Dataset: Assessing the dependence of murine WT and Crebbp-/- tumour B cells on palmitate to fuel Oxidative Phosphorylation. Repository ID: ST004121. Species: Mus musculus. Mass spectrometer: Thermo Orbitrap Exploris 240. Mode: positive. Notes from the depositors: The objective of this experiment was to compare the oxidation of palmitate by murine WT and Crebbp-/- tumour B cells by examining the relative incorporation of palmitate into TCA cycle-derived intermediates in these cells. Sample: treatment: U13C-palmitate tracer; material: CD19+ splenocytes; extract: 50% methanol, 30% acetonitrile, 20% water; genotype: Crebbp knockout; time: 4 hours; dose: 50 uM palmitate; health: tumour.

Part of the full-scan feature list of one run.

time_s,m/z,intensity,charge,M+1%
94,162.111,2.3e5,-,-
94,253.155,1.6e5,-,-
94,181.122,1.2e5,-,-
95,239.149,1.1e6,-,-
95,422.185,9.4e5,-,-
95,505.222,8.5e5,-,-
95,195.122,7.7e5,-,-
95,506.206,6.2e5,-,-
95,304.212,5.5e5,-,-
95,380.174,4.5e5,-,-
95,358.207,4.4e5,-,-
95,394.190,4.3e5,-,-
95,518.322,4.3e5,-,-
95,314.181,4.0e5,-,-
95,183.102,3.3e5,-,-
95,170.118,3.2e5,-,-
95,410.185,3.2e5,-,-
95,256.175,3.2e5,-,-
95,336.148,3.0e5,-,-
95,262.144,2.5e5,-,-
95,167.107,2.2e5,-,-
95,217.107,1.9e5,-,-
95,226.107,1.8e5,-,-
95,302.196,1.5e5,-,-
95,110.065,7.2e5,-,-
95,260.186,5.0e5,-,-
95,438.179,3.7e5,-,-
95,518.275,3.5e5,-,-
95,168.069,3.2e5,-,-
95,396.169,3.2e5,-,-
95,524.216,2.6e5,-,-
95,198.124,2.5e5,-,-
95,318.155,2.4e5,-,-
95,532.720,2.2e5,-,-
95,585.317,1.9e5,-,-
95,312.144,1.8e5,-,-
95,154.086,1.6e5,-,-
95,261.160,1.4e5,-,-
95,523.233,1.2e5,-,-
95,591.259,1.1e5,-,-
95,142.086,1.0e5,-,-
96,578.274,8.3e5,1,28
96,212.087,7.5e5,-,-
96,280.121,6.7e5,-,-
96,186.112,5.5e5,-,-
96,212.085,3.8e5,-,-
96,151.097,3.3e5,-,-
96,212.105,2.8e5,-,-
96,210.112,2.5e5,-,-
96,281.150,2.3e5,-,-
96,246.134,2.0e5,-,-
96,224.128,1.7e5,-,-
96,174.055,1.3e5,-,-
97,385.197,4.4e5,-,-
97,246.170,3.3e5,-,-
97,160.097,2.9e5,-,-
97,353.266,2.4e5,-,-
97,326.160,1.7e5,-,-
97,96.064,1.7e5,-,-
97,554.734,1.5e5,-,-
97,659.289,1.5e5,-,-
97,184.091,1.2e5,-,-
98,213.095,1.1e6,-,-
98,213.123,5.2e5,-,-
98,231.134,4.1e5,-,-
98,615.262,2.7e5,-,-
98,291.640,2.2e5,-,-
98,299.160,2.1e5,-,-
98,215.103,1.8e5,-,-
98,130.086,1.8e5,-,-
98,377.346,1.5e5,-,-
98,421.201,1.3e5,-,-
98,208.133,1.1e5,-,-
99,212.088,1.0e6,-,-
99,86.060,3.7e5,-,-
99,187.108,2.4e5,-,-
99,109.076,1.1e5,-,-
99,759.550,7.4e4,-,-
100,216.066,2.5e5,-,-
100,386.378,1.8e5,-,-
100,439.211,1.3e5,-,-
100,157.097,1.1e5,-,-
100,469.705,1.0e5,-,-
101,212.102,1.0e6,-,-
101,220.133,1.4e5,-,-
101,102.055,1.3e5,-,-
101,775.604,1.1e5,-,-
101,236.128,1.1e5,-,-
101,245.150,1.1e5,-,-
101,214.127,7.4e4,-,-
101,190.147,6.4e4,-,-
102,276.181,5.1e5,-,-
102,282.201,3.7e5,-,-
102,103.087,3.4e5,-,-
102,232.154,3.2e5,-,-
102,316.162,1.9e5,-,-
102,193.095,1.8e5,-,-
102,126.103,1.5e5,-,-
102,171.108,1.2e5,-,-
102,613.866,9.9e4,-,-
